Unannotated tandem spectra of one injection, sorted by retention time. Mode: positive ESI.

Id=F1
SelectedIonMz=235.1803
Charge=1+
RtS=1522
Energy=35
M/Z,Rel. Int. (%)
86.0802,100
87.0726,6
151.0065,3
166.0539,23
167.1283,2

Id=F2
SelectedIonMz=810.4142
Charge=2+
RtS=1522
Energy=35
M/Z,Rel. Int. (%)
308.2501,2
456.3337,2
665.9080,8
666.6085,9
679.8487,22
680.5401,35
722.6833,11
723.5656,3
727.6987,2
736.1093,4
736.8109,100
787.8468,6
788.6597,11
793.2065,3
794.0106,3
801.8967,39
802.5645,20
994.4045,4
995.4318,2
1065.4271,7
1066.4957,6
1164.4508,15
1165.5931,17
1166.6204,3
1221.4615,8
1222.5103,5

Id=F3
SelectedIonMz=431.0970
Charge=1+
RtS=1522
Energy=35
M/Z,Rel. Int. (%)
299.1479,4
327.1036,8
328.2555,5
329.1313,19
330.1294,3
341.1445,2
357.1362,4
367.1262,3
369.0221,8
385.1872,7
387.1488,9
388.2018,2
395.1216,8
396.1937,2
413.1006,100
414.0934,22

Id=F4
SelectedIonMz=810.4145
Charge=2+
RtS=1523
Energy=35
M/Z,Rel. Int. (%)
308.1412,2
456.2529,3
666.0243,11
667.0691,4
680.0314,44
680.9769,14
722.5760,11
723.5893,3
727.8955,5
736.5706,100
737.4478,20
738.2407,5
788.0528,15
789.0756,3
793.4109,7
801.9212,31
994.3896,4
995.3511,2
1065.4397,8
1066.3956,4
1164.5024,19
1165.4874,10
1166.5394,5
1221.5708,7
1222.4855,4

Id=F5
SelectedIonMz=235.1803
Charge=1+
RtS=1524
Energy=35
M/Z,Rel. Int. (%)
86.1069,76
87.0961,22
151.0400,13
166.0743,100
221.1591,3

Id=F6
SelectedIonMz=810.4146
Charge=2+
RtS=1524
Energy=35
M/Z,Rel. Int. (%)
308.1967,4
456.2857,4
666.0801,23
667.0782,5
679.8956,46
680.5410,39
681.4450,5
722.6289,18
723.4555,4
727.9161,4
728.5682,4
736.4816,100
737.1149,75
738.0342,8
788.1238,22
789.0860,4
793.1598,11
794.0521,6
801.7822,16
802.6041,4
994.4290,8
1065.4071,13
1066.4286,6
1164.4773,27
1165.5007,16
1166.5405,6
1221.5540,12
1222.5574,7

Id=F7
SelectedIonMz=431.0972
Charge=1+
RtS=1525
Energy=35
M/Z,Rel. Int. (%)
299.1001,4
327.0626,8
328.0911,4
329.1918,19
330.1722,3
345.1655,2
357.0521,4
367.0968,3
369.1638,7
385.0840,7
386.3065,2
387.1376,9
388.2297,2
395.0790,9
396.1348,2
413.0926,100
414.1336,23

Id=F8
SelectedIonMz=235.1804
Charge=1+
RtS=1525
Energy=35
M/Z,Rel. Int. (%)
86.0801,100
150.9778,4
166.1637,21
167.1247,2

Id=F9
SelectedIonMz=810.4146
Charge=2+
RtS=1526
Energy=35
M/Z,Rel. Int. (%)
308.1716,3
456.2611,3
666.1599,13
667.0811,3
679.8217,22
680.5350,38
722.6859,14
723.5262,2
727.7660,3
728.4717,2
736.6777,100
737.5136,18
787.8531,4
788.5218,13
793.2734,4
794.0683,3
801.8286,36
802.5132,26
994.4083,4
995.4931,2
1065.5129,8
1066.5029,6
1164.4573,19
1165.4457,16
1166.5336,5
1221.5120,7
1222.5417,6
1223.5120,3

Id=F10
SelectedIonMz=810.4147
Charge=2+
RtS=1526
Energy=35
M/Z,Rel. Int. (%)
308.2449,2
456.2057,2
665.8677,9
666.5859,7
671.5513,2
679.7995,32
680.5728,41
722.3007,6
723.1624,10
727.7763,3
736.5945,100
737.6830,20
788.1376,16
788.9781,2
793.2290,9
794.1323,4
801.2864,3
801.9455,16
994.3904,4
995.3737,3
1065.3899,10
1066.4126,4
1164.4731,20
1165.5305,13
1166.6205,4
1221.4919,8
1222.6177,6
1223.5751,2

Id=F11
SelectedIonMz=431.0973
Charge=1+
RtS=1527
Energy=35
M/Z,Rel. Int. (%)
299.1417,4
327.0601,8
328.1785,3
329.1360,16
330.1302,4
345.1131,2
357.0966,5
367.1165,3
369.1486,7
385.1055,7
386.4561,3
387.1721,8
395.1351,9
413.1293,100
414.1317,22

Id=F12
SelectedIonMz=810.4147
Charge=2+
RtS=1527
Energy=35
M/Z,Rel. Int. (%)
308.1798,4
456.2644,2
666.1240,17
667.0102,5
679.7707,24
680.5318,49
722.3522,7
723.1290,11
727.7119,3
728.5152,2
736.6036,100
737.4692,24
787.8278,6
788.6182,16
793.6719,5
794.3373,2
801.7820,36
802.4824,34
994.4441,5
995.4437,3
1065.4399,9
1066.5244,8
1164.4971,20
1165.5447,19
1166.6274,3
1221.5029,7
1222.4952,8
1223.5013,3

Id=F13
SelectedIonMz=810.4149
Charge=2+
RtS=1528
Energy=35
M/Z,Rel. Int. (%)
308.1851,3
665.8500,10
666.5562,7
680.0786,50
681.0003,11
722.3745,6
722.9764,4
723.6332,3
727.6215,4
736.5804,100
737.5857,18
787.8874,12
788.6042,8
793.0773,4
793.9218,5
801.3183,4
801.9891,14
994.4151,4
995.4937,2
1065.4537,7
1066.4662,5
1164.4744,17
1165.4722,13
1166.4597,5
1221.4648,7
1222.4962,6

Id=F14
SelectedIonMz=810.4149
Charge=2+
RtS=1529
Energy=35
M/Z,Rel. Int. (%)
308.2357,3
456.3031,4
666.0806,19
667.1269,4
679.8814,47
680.5468,42
681.4998,6
722.6423,21
723.7276,7
728.4363,3
736.3435,94
737.1650,100
787.7543,13
788.5487,15
793.1672,8
794.1462,5
801.7690,41
802.5480,12
994.4599,7
995.4101,3
1065.4601,11
1066.4900,9
1164.4832,30
1165.4745,17
1166.5391,6
1221.4939,9
1222.4677,10
1223.4861,3

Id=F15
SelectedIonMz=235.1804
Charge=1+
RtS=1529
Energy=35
M/Z,Rel. Int. (%)
86.0634,100
87.0599,6
151.0052,3
166.1101,23
219.0685,2

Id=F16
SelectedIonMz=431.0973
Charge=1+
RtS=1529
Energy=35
M/Z,Rel. Int. (%)
299.1516,4
327.1002,7
329.1359,15
341.1633,2
345.0869,3
357.1215,5
367.1519,2
369.1170,7
385.1494,6
387.2332,8
395.2292,9
413.1025,100

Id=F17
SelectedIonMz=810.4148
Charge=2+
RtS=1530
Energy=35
M/Z,Rel. Int. (%)
308.2456,3
665.8891,8
666.5500,8
679.8472,29
680.5435,26
681.5263,2
722.4473,9
723.1919,7
728.0975,4
736.5493,100
737.5143,19
788.0910,16
789.0114,3
793.1072,5
793.9451,3
801.8293,14
994.4494,4
995.3928,2
1065.4622,9
1066.4697,5
1164.3828,18
1165.4949,12
1166.6042,3
1221.4812,6
1222.5131,5
1223.5366,2

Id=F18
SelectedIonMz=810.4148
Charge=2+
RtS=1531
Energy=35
M/Z,Rel. Int. (%)
308.1986,5
456.2242,3
555.2594,3
666.1265,20
667.1380,5
679.8234,43
680.5162,49
681.5870,7
722.7162,20
723.6104,6
727.7375,6
736.3448,94
737.1248,100
788.1385,29
789.1124,5
793.2180,8
794.0519,6
801.7286,41
802.5071,12
994.4564,5
995.3881,4
1065.4722,12
1066.4622,7
1164.4722,31
1165.5122,19
1166.5399,6
1221.5474,14
1222.6135,8

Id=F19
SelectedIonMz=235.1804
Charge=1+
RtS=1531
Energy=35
M/Z,Rel. Int. (%)
86.0888,100
87.0837,6
151.0834,3
166.0941,22
167.1115,2

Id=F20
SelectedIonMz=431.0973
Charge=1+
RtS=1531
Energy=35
M/Z,Rel. Int. (%)
299.1261,5
327.0717,7
328.1507,2
329.1752,15
345.1385,3
357.1516,6
367.1536,2
369.1852,7
385.1508,5
387.1921,9
395.0673,9
413.1382,100

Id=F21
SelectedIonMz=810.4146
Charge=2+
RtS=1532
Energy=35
M/Z,Rel. Int. (%)
308.1713,3
456.1910,4
666.0867,19
667.1428,4
671.3845,3
680.0700,73
681.0962,15
722.6011,18
723.4940,3
727.7477,5
728.6265,3
736.4041,100
737.1136,91
787.8760,18
788.5752,10
793.1686,10
793.9012,4
801.4385,7
802.0627,17
994.4395,9
995.4725,3
1065.4280,12
1066.4790,7
1164.5291,30
1165.5355,16
1166.4716,5
1221.5220,12
1222.5710,9

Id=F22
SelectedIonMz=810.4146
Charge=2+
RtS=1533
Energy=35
M/Z,Rel. Int. (%)
308.1837,3
456.2386,3
666.1140,13
666.9678,3
671.1694,2
679.8038,26
680.5064,31
681.4980,4
722.6852,11
723.6335,4
728.2485,2
736.5955,100
737.5229,23
787.7646,9
788.5536,9
793.0836,6
794.1717,4
801.7746,26
802.4845,10
994.4504,4
1065.3667,6
1066.4249,5
1164.4031,21
1165.5090,11
1166.5640,4
1221.5664,7
1222.5013,5
1223.5405,2

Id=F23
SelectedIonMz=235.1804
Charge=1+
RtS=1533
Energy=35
M/Z,Rel. Int. (%)
86.0589,100
87.0850,6
151.1244,3
166.0738,23
167.0579,3

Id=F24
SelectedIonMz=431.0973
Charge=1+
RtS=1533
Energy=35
M/Z,Rel. Int. (%)
299.1050,3
327.0893,8
328.2546,2
329.1561,15
345.1375,3
357.0740,7
367.0449,2
369.1973,9
385.1431,5
387.0797,10
395.1101,9
413.1519,100

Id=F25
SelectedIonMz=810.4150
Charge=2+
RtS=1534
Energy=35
M/Z,Rel. Int. (%)
308.2057,4
665.8484,10
666.5502,15
680.1046,87
681.1516,14
722.3737,10
723.0591,11
727.7136,8
728.4772,4
736.3736,100
737.2059,91
788.1208,22
788.9143,4
793.3969,8
794.0355,6
801.2794,6
802.0685,21
994.5170,7
995.5268,4
1065.4078,12
1066.4674,6
1164.5002,29
1165.5005,19
1166.4121,7
1221.5254,12
1222.5701,8
1223.5781,4
1358.6074,4

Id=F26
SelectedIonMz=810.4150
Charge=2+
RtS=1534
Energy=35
M/Z,Rel. Int. (%)
308.3308,4
666.0650,18
667.0836,4
679.8856,44
680.5649,40
681.5540,5
722.6633,20
723.6252,4
728.1216,6
736.2845,82
737.0129,100
738.0054,9
787.8990,14
788.5765,15
792.9217,4
793.8819,9
801.8176,42
802.5317,12
994.3290,8
995.4255,4
1065.4103,12
1066.4237,7
1164.4457,28
1165.5146,14
1166.4703,7
1221.5195,11
1222.4954,8
1223.5027,3

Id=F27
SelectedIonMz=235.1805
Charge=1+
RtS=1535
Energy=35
M/Z,Rel. Int. (%)
86.0647,100
87.0966,6
151.0595,3
166.0712,20
167.1154,2
219.0303,3

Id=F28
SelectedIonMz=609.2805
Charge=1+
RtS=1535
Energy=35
M/Z,Rel. Int. (%)
174.0816,4
195.1138,21
196.1472,5
224.2449,3
236.1735,10
237.2355,4
337.2662,3
365.2599,12
366.2282,15
368.3334,13
369.3152,9
397.2507,74
398.2495,100
434.1354,3
435.3975,5
436.1647,12
437.1815,13
445.1925,5
446.1934,9
448.2380,81
449.2609,100
462.9531,3
464.0828,10
577.2478,11
578.2208,37
591.4598,3
592.1243,12
593.3160,3

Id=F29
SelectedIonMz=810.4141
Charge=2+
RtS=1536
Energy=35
M/Z,Rel. Int. (%)
308.1976,4
456.2958,3
665.9211,10
666.5673,10
680.0904,80
681.0475,14
722.6449,18
723.4608,3
727.7699,7
728.5058,3
736.3580,100
737.0622,85
737.9888,6
787.8950,14
788.4960,12
789.3538,4
793.1966,7
794.0697,8
801.9039,28
994.4001,7
995.5217,4
1065.4109,11
1066.4761,6
1164.5134,28
1165.5681,19
1166.5120,6
1221.5421,13
1222.5786,7

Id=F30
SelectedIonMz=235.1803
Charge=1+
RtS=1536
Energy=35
M/Z,Rel. Int. (%)
86.0548,100
151.1078,2
166.0947,20
219.1110,2

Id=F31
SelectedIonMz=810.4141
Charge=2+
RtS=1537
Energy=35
M/Z,Rel. Int. (%)
308.1773,5
456.2046,4
665.8690,15
666.5427,10
680.0996,82
681.0449,19
722.5599,17
723.6998,5
727.7831,5
728.6016,4
736.4193,100
737.0719,94
738.1041,12
788.1688,29
789.1638,8
793.1158,12
794.0965,8
801.8304,42
802.6330,13
994.3697,6
995.4454,3
1065.3691,12
1066.4208,8
1164.4774,30
1165.5591,18
1166.5248,6
1221.4775,12
1222.5796,10

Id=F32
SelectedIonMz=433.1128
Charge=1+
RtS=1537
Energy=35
M/Z,Rel. Int. (%)
329.1038,20
353.1318,8
359.0994,3
397.1193,100
415.0646,86

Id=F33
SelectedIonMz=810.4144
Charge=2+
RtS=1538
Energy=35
M/Z,Rel. Int. (%)
308.1860,5
456.2589,3
538.2169,3
666.0602,20
666.9264,4
680.0748,79
681.0042,15
722.6658,18
723.6457,4
728.1740,7
736.3217,100
737.0474,86
737.9355,8
788.2952,23
792.7070,3
793.5883,10
801.2715,5
801.8804,17
994.3879,6
995.3915,3
1065.4436,13
1066.4771,9
1164.4607,29
1165.5164,16
1166.5137,6
1221.5000,13
1222.5249,9
1223.5968,3

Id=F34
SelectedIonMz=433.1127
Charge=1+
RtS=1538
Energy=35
M/Z,Rel. Int. (%)
329.0906,19
330.1863,4
353.1039,10
359.1814,3
397.1103,100
398.1086,23
413.2241,2
414.3505,10
415.1398,78
416.2247,17

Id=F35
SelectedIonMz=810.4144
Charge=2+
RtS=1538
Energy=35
M/Z,Rel. Int. (%)
308.1920,3
456.1910,2
666.0663,11
666.9009,2
679.8488,26
680.4953,30
681.6553,5
722.3390,6
723.0897,8
736.6066,100
737.5721,17
788.1122,18
789.0117,4
793.6346,4
801.3770,5
802.0515,25
994.3060,4
995.4827,2
1065.4384,9
1066.4042,3
1164.4644,16
1165.5360,11
1166.5481,4
1221.4828,7
1222.5858,5

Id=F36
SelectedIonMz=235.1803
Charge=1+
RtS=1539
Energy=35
M/Z,Rel. Int. (%)
86.0691,58
87.0509,22
151.0627,13
166.0608,100
221.1683,3

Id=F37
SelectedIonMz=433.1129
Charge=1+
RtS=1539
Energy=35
M/Z,Rel. Int. (%)
329.1437,23
330.1650,4
353.1257,10
354.1264,2
359.1320,3
397.1023,100
398.1295,24
415.0546,81
416.1318,17

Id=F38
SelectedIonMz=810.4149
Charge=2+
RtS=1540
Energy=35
M/Z,Rel. Int. (%)
308.1255,2
456.2706,2
666.1075,14
667.0625,2
679.8539,26
680.5566,26
681.5068,4
722.6440,14
723.5980,3
727.7220,3
736.5817,100
737.5944,15
787.8651,10
788.8499,8
792.7104,2
793.5844,5
801.7798,14
802.4789,2
994.3882,3
1065.4171,9
1066.4469,5
1164.4760,18
1165.5474,11
1166.4949,4
1221.5304,8
1222.5710,6

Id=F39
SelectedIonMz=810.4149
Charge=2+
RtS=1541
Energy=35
M/Z,Rel. Int. (%)
308.1500,3
439.2294,2
456.2023,2
666.2676,15
667.1703,2
679.7694,18
680.5130,48
722.7611,13
723.5523,4
728.1498,4
736.7445,100
737.5303,23
787.8304,4
788.5773,18
793.3083,4
794.0591,4
801.7637,22
802.5054,38
994.4255,4
995.4841,4
1065.4832,9
1066.4473,7
1164.5409,15
1165.5217,22
1166.4463,6
1221.5281,5
1222.5292,9
1223.4578,3

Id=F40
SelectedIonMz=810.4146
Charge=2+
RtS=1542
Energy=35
M/Z,Rel. Int. (%)
308.2753,5
456.3251,4
538.3654,3
555.3163,3
665.7800,10
666.6313,12
680.0624,83
680.9811,18
722.4149,14
723.1673,12
728.0557,6
736.3845,100
737.1541,98
787.8702,13
788.5928,14
792.7466,5
793.5466,11
794.5818,3
801.8035,19
994.4205,8
995.5606,4
1065.4626,12
1066.4949,8
1164.4758,30
1165.4695,17
1166.5446,7
1221.5630,13
1222.5356,7

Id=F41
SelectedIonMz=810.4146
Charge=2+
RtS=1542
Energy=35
M/Z,Rel. Int. (%)
308.1980,4
456.3212,3
665.8367,7
666.5513,12
680.1397,59
680.9605,13
722.6530,15
723.5432,3
728.1288,3
736.6868,100
737.4547,25
788.2158,15
788.9754,6
793.1784,6
794.0601,4
801.7820,33
802.5009,33
994.4102,4
995.6060,4
1065.4736,7
1066.5166,7
1067.5664,2
1164.4994,19
1165.4877,16
1166.4714,6
1221.5173,7
1222.5532,9
1223.5806,2

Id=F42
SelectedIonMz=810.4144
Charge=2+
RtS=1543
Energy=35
M/Z,Rel. Int. (%)
308.1794,3
456.2429,2
666.1277,14
667.0894,3
680.0757,48
681.0439,10
722.6229,13
723.5506,2
727.7283,3
736.5895,100
737.5543,18
788.0682,17
788.8939,3
793.3195,4
794.1473,4
801.7300,13
802.5275,3
994.4067,4
995.3934,2
1065.4363,8
1066.4819,6
1164.4865,18
1165.4928,10
1166.4785,4
1221.5336,7
1222.5435,4

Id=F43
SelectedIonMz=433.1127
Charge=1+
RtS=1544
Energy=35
M/Z,Rel. Int. (%)
329.0975,23
330.1664,4
353.1089,8
359.1057,3
397.0680,100
398.1754,25
399.1984,4
415.1189,79
416.1319,17
417.1973,3

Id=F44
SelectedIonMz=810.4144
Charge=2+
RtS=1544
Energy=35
M/Z,Rel. Int. (%)
308.1783,3
456.2143,2
666.1067,14
667.0062,3
679.8541,24
680.5251,39
722.7068,15
723.6790,3
728.1089,4
736.6545,100
737.5201,15
788.2713,14
789.1225,2
793.1693,4
794.0636,4
802.0536,61
803.0441,3
994.3857,4
995.4566,2
1065.4158,8
1066.4692,6
1164.4644,21
1165.5204,16
1166.5419,4
1221.4852,8
1222.5262,7
1223.5896,3

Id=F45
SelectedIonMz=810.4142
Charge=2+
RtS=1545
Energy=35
M/Z,Rel. Int. (%)
308.3069,4
555.3987,4
665.8372,11
666.4889,14
679.8234,52
680.5698,43
681.4556,5
722.3550,9
723.0809,10
727.7443,7
728.5901,5
736.3159,100
737.0798,97
737.8844,10
788.1896,30
789.3795,3
793.0884,6
793.7908,6
801.8318,26
994.3947,8
995.3743,3
1065.4635,14
1066.4270,8
1164.5286,35
1165.5283,19
1166.5662,7
1221.6006,12
1222.5532,9

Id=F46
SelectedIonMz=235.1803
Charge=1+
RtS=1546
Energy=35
M/Z,Rel. Int. (%)
86.0639,51
87.0716,27
151.0435,12
166.0628,100
221.0546,3

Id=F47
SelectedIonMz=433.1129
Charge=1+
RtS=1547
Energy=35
M/Z,Rel. Int. (%)
329.1321,22
330.1345,4
353.1093,9
354.2359,2
359.1918,3
397.1475,100
398.2071,23
415.1021,81
416.0803,18

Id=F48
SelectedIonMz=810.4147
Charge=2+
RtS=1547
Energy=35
M/Z,Rel. Int. (%)
308.2383,3
665.7622,8
666.5523,8
679.8327,31
680.4332,18
681.0368,12
722.6313,12
723.5955,3
728.0927,4
736.5889,100
737.5471,19
788.1494,15
789.1519,3
793.5641,6
801.7576,14
994.3889,5
1065.4364,7
1066.4985,4
1164.4197,18
1165.5116,11
1166.5764,4
1221.5054,8
1222.5425,6
1223.6047,2

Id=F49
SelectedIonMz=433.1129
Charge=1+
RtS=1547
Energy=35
M/Z,Rel. Int. (%)
329.1382,20
330.1416,3
353.1307,9
359.0955,3
397.1230,100
398.1686,22
399.0896,4
415.1283,78
416.1139,20
417.2206,4

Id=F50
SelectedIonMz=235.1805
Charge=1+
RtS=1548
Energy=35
M/Z,Rel. Int. (%)
86.0761,54
87.0849,28
151.1017,14
166.0999,100
221.1147,3

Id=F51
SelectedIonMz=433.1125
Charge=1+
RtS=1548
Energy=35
M/Z,Rel. Int. (%)
329.0786,20
330.2222,4
353.1464,9
359.1393,3
397.1277,100
398.1639,22
415.0933,80
416.1237,16

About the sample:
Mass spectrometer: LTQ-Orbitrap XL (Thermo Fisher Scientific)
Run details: blank or medium control
Dataset: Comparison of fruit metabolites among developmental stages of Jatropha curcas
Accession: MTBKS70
